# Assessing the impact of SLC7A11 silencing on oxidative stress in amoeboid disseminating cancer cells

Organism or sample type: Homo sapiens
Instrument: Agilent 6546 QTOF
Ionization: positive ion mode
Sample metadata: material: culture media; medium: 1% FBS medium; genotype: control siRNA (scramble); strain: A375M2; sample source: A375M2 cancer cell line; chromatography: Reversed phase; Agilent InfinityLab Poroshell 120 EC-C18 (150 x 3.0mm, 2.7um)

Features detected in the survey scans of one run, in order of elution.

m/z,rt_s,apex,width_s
752.271,606,7.4e3,4
499.053,606,7.3e3,5
730.290,606,6.8e3,4
774.250,606,6.6e3,4
396.894,606,6.2e3,10
493.037,607,3.1e4,7
887.333,607,2.0e4,6
749.175,607,1.9e4,5
647.018,607,1.5e4,7
890.338,607,1.5e4,6
457.069,607,1.2e4,7
169.104,607,1.0e4,8
771.158,607,9.1e3,5
668.998,607,8.2e3,9
215.137,607,7.5e3,7
124.074,607,7.4e3,5
793.136,607,6.9e3,4
496.131,607,6.9e3,4
765.142,607,6.8e3,5
592.221,607,6.2e3,5
635.149,608,1.2e4,11
190.178,608,1.1e4,5
142.158,608,8.3e3,5
591.892,608,8.1e3,8
684.964,608,8.0e3,6
274.104,609,1.3e4,5
822.811,609,1.1e4,6
457.226,609,9.2e3,4
814.829,610,2.3e4,6
490.171,610,1.7e4,5
803.838,610,1.6e4,6
267.075,610,1.2e4,5
825.822,610,8.3e3,5
454.125,610,7.2e3,6
406.275,610,6.0e3,4
476.115,611,4.6e4,5
352.060,611,3.5e4,6
217.062,611,3.5e4,6
527.121,611,3.2e4,5
802.137,611,2.7e4,11
180.035,611,2.6e4,5
401.572,611,2.3e4,10
220.040,611,2.1e4,7
643.103,611,1.9e4,7
382.599,611,1.8e4,5
763.188,611,1.8e4,9
176.068,611,1.8e4,8
203.080,611,1.6e4,7
808.152,611,1.6e4,12
202.030,611,1.4e4,6
231.041,611,1.3e4,6
122.026,611,1.3e4,5
1000.077,611,1.2e4,10
984.112,611,1.2e4,10
130.048,611,1.1e4,7
116.069,611,1.1e4,12
367.064,611,9.9e3,6
806.204,611,9.9e3,8
426.126,611,9.9e3,6
289.098,611,9.5e3,5
533.212,611,8.7e3,7
980.099,611,8.3e3,10
627.127,611,8.3e3,6
358.074,611,8.2e3,7
295.072,611,8.0e3,5
303.049,611,8.0e3,9
1154.060,611,7.5e3,11
487.116,611,7.4e3,5
189.067,611,7.4e3,6
142.031,611,7.2e3,5
824.117,611,7.0e3,10
185.069,611,6.7e3,5
830.131,611,6.6e3,13
429.094,611,6.4e3,5
468.040,611,6.3e3,6
311.092,611,6.2e3,4
133.052,611,6.1e3,15
202.082,612,2.2e4,5
583.289,612,8.8e3,5
508.526,612,7.3e3,10
646.148,612,7.0e3,6
608.378,612,6.7e3,4
940.151,612,6.4e3,10
162.090,612,6.1e3,4
307.109,612,6.1e3,28
180.100,613,2.9e4,5
302.063,613,1.8e4,7
575.124,613,1.1e4,9
337.049,613,6.2e3,20
593.174,614,1.4e4,6
249.088,614,9.1e3,6
372.150,614,6.6e3,6
137.069,614,6.5e3,7
183.147,615,4.6e4,6
141.101,615,3.7e4,6
535.258,615,2.8e4,5
727.196,615,2.6e4,5
978.099,615,2.5e4,11
579.232,615,2.3e4,5
493.036,615,2.2e4,7
